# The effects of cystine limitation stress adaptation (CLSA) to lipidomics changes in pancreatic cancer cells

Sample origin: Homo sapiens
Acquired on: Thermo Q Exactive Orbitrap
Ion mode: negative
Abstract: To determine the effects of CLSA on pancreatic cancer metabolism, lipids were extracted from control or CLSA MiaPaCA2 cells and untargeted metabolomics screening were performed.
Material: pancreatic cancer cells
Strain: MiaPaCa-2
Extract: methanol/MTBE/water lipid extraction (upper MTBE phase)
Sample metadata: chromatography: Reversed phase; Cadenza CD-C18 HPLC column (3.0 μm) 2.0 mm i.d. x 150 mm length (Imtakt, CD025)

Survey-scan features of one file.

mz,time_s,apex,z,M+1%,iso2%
315.2544,170,2.4e5,-,-,-
171.1399,170,1.9e5,-,-,-
405.2289,170,1.6e5,-,-,-
555.3037,170,1.3e5,-,-,-
283.0798,170,1.1e5,-,-,-
503.2135,170,9.0e4,-,-,-
428.9616,170,8.0e4,-,-,-
289.1660,170,7.3e4,-,-,-
387.0266,170,6.7e4,-,-,-
256.9555,170,6.4e4,-,-,-
172.0989,170,6.2e4,-,-,-
413.1818,170,5.1e4,-,-,-
408.2241,170,5.0e4,-,-,-
249.9780,173,1.2e5,-,-,-
392.1562,173,1.2e5,-,-,-
403.1238,173,7.1e4,-,-,-
487.0207,173,6.2e4,-,-,-
422.1674,173,5.9e4,-,-,-
237.0620,173,5.5e4,-,-,-
207.9318,173,5.3e4,-,-,-
389.1076,173,5.2e4,-,-,-
485.0011,173,4.9e4,-,-,-
357.2764,176,3.9e5,-,-,-
374.2668,176,1.7e5,-,-,-
612.9566,176,1.3e5,-,-,-
497.9466,176,1.1e5,-,-,-
339.2174,176,7.0e4,-,-,-
378.9188,176,5.9e4,-,-,-
593.2823,176,5.2e4,-,-,-
498.2632,178,4.3e5,1,31,-
513.2532,178,3.1e5,1,33,-
373.0111,178,1.3e5,-,-,-
309.1746,178,1.1e5,-,-,-
481.3536,178,7.9e4,-,-,-
228.0285,178,5.8e4,-,-,-
168.9902,178,5.8e4,-,-,-
429.3129,178,5.6e4,-,-,-
482.1886,178,5.2e4,-,-,-
419.0333,178,4.8e4,-,-,-
291.1604,181,2.0e5,-,-,-
408.1516,181,1.3e5,-,-,-
279.1636,181,6.1e4,-,-,-
212.9799,181,5.0e4,-,-,-
221.1552,183,4.0e5,-,-,-
213.0160,183,6.4e4,-,-,-
451.0392,183,4.9e4,-,-,-
495.2453,183,4.8e4,-,-,-
327.2546,183,4.7e4,-,-,-
566.2499,183,4.6e4,-,-,-
421.2271,185,1.3e5,-,-,-
416.3023,185,1.0e5,-,-,-
264.9345,185,8.6e4,-,-,-
364.1254,185,6.9e4,-,-,-
552.2727,185,6.7e4,-,-,-
433.2811,185,6.1e4,-,-,-
307.1951,185,5.8e4,-,-,-
357.1922,185,5.6e4,-,-,-
369.0360,185,5.6e4,-,-,-
248.0860,185,5.4e4,-,-,-
341.1246,185,5.2e4,-,-,-
450.1623,185,4.6e4,-,-,-
315.2181,188,1.3e5,-,-,-
415.3187,188,1.2e5,-,-,-
419.2443,188,8.7e4,-,-,-
255.0264,188,7.4e4,-,-,-
434.2380,188,7.1e4,-,-,-
327.1453,188,6.5e4,-,-,-
155.0360,188,6.3e4,-,-,-
358.9954,188,5.7e4,-,-,-
197.9639,188,5.5e4,-,-,-
447.2390,188,4.7e4,-,-,-
363.2394,191,2.0e5,-,-,-
285.2436,191,1.1e5,-,-,-
407.2474,191,9.4e4,-,-,-
417.2863,191,8.9e4,-,-,-
165.0202,191,6.6e4,-,-,-
453.1981,191,5.5e4,-,-,-
419.3020,191,5.3e4,-,-,-
306.1280,191,5.2e4,-,-,-
494.9701,191,4.7e4,-,-,-
249.1498,193,2.7e5,1,19,44
653.3047,193,1.2e5,-,-,-
353.2010,193,1.2e5,-,-,-
309.1458,193,9.2e4,-,-,-
553.2498,193,8.7e4,-,-,-
385.3079,193,8.0e4,-,-,-
394.1361,193,7.6e4,-,-,-
305.1762,193,6.0e4,-,-,-
575.2722,193,5.3e4,-,-,-
150.0569,193,4.9e4,-,-,-
512.2998,195,4.5e5,1,31,-
241.1814,195,3.1e5,-,-,-
277.1447,195,2.2e5,-,-,-
394.9764,195,1.2e5,-,-,-
528.2731,195,1.0e5,-,-,-
373.2237,195,8.0e4,-,-,-
401.1453,195,7.2e4,-,-,-
396.1516,195,6.8e4,-,-,-
202.0810,195,6.2e4,-,-,-
391.0018,195,5.7e4,-,-,-
